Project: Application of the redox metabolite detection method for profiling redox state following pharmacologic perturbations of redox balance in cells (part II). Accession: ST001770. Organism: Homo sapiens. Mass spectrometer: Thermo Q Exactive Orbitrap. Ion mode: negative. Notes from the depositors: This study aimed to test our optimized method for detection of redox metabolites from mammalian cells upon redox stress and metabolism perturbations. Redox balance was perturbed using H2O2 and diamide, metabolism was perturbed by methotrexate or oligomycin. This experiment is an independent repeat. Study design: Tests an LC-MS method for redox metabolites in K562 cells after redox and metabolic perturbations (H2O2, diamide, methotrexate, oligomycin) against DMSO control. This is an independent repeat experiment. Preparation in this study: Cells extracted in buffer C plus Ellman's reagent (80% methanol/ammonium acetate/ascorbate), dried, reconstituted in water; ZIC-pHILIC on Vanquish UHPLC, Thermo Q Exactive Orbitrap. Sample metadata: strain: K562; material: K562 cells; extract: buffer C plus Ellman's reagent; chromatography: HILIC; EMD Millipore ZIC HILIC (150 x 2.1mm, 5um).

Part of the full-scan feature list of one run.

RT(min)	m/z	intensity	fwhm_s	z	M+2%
6.22	130.015	9.1e4	28	-	-
6.22	264.013	8.9e4	17	-	-
6.22	154.015	8.4e4	24	-	-
6.22	88.004	8.2e4	24	-	-
6.22	114.056	6.8e4	15	-	-
6.26	342.097	4.9e5	14	2	-
6.26	685.205	4.7e5	16	1	12
6.26	115.004	1.2e5	24	-	-
6.26	268.044	9.1e4	21	-	-
6.26	190.010	7.9e4	26	-	-
6.26	320.082	6.8e4	17	-	-
6.26	405.029	6.2e4	17	-	-
6.26	341.061	6.0e4	15	-	-
6.28	475.059	9.9e4	15	-	-
6.29	143.108	8.8e5	24	-	-
6.29	525.119	1.4e5	30	1	-
6.29	183.987	1.4e5	11	-	-
6.29	301.042	9.3e4	11	-	-
6.29	213.997	8.9e4	9	-	-
6.29	343.095	8.2e4	5	2	-
6.29	501.925	8.0e4	8	-	-
6.29	105.019	7.6e4	32	-	-
6.29	207.051	6.1e4	22	-	-
6.33	255.019	6.4e5	15	1	-
6.33	333.092	4.9e5	12	1	8
6.33	253.032	2.5e5	14	1	-
6.33	364.039	1.4e5	9	-	-
6.33	234.995	6.5e4	3	-	-
6.35	411.128	9.9e4	10	-	-
6.37	121.051	5.1e5	19	-	-
6.37	430.085	4.1e5	7	1	-
6.37	355.053	1.5e5	5	-	-
6.37	409.110	1.4e5	10	-	-
6.37	294.994	1.1e5	13	-	-
6.37	673.074	9.4e4	5	-	-
6.37	253.095	7.0e4	5	-	-
6.37	426.968	6.7e4	14	-	-
6.37	247.995	6.4e4	6	-	-
6.38	537.998	1.8e5	6	1	-
6.38	579.001	1.5e5	13	1	-
6.38	322.115	1.3e5	8	-	-
6.38	408.091	1.3e5	6	-	-
6.38	584.977	9.2e4	10	-	-
6.40	319.079	1.0e6	6	1	-
6.40	555.004	5.8e5	8	1	-
6.40	782.951	5.6e5	13	1	-
6.40	181.072	5.0e5	13	-	-
6.40	442.969	3.8e5	6	-	-
6.40	227.961	3.4e5	6	-	-
6.40	381.031	3.2e5	10	-	-
6.40	339.124	3.2e5	10	1	-
6.40	152.003	3.1e5	6	-	-
6.40	368.983	3.0e5	6	-	-
6.40	424.069	2.0e5	5	-	-
6.40	531.980	1.8e5	6	-	-
6.40	239.077	1.4e5	8	-	-
6.40	422.231	1.2e5	6	-	-
6.40	283.086	1.1e5	6	-	-
6.40	221.104	1.1e5	4	-	-
6.40	231.955	1.1e5	6	-	-
6.40	379.015	1.0e5	6	-	-
6.42	408.107	4.8e5	10	-	-
6.42	557.020	3.7e5	8	1	-
6.42	595.976	2.5e5	7	1	-
6.42	351.960	1.6e5	7	-	-
6.42	406.994	1.4e5	9	-	-
6.42	295.025	1.3e5	6	-	-
6.42	328.049	1.2e5	6	-	-
6.42	576.080	1.1e5	11	1	-
6.44	378.988	8.7e5	6	1	8
6.44	774.959	8.0e5	9	1	-
6.44	111.020	7.8e5	6	-	-
6.44	128.029	7.6e5	11	-	-
6.44	452.097	7.0e5	9	1	4
6.44	291.008	6.6e5	6	-	-
6.44	128.018	5.6e5	6	-	-
6.44	389.012	5.3e5	9	1	-
6.44	181.992	4.6e5	11	-	-
6.44	187.073	3.4e5	9	-	-
6.44	521.008	3.1e5	4	-	-
6.44	142.015	3.0e5	9	-	-
6.44	342.984	2.9e5	6	-	-
6.44	91.249	2.6e5	9	-	-
6.44	325.041	2.3e5	6	-	-
6.44	125.995	2.1e5	6	-	-
6.44	295.034	2.1e5	9	-	-
6.44	557.986	2.0e5	6	-	-
6.44	462.968	1.9e5	6	-	-
6.44	323.037	1.9e5	5	-	-
6.44	248.021	1.7e5	7	-	-
6.44	417.007	1.5e5	8	-	-
6.44	253.050	1.5e5	6	-	-
6.44	244.007	1.4e5	9	-	-
6.44	402.947	1.2e5	7	-	-
6.44	425.004	1.2e5	11	-	-
6.44	326.188	1.2e5	14	-	-
6.44	277.944	1.1e5	6	-	-
6.44	342.146	1.1e5	7	-	-
6.44	516.002	9.3e4	6	-	-
6.44	323.063	9.1e4	9	-	-
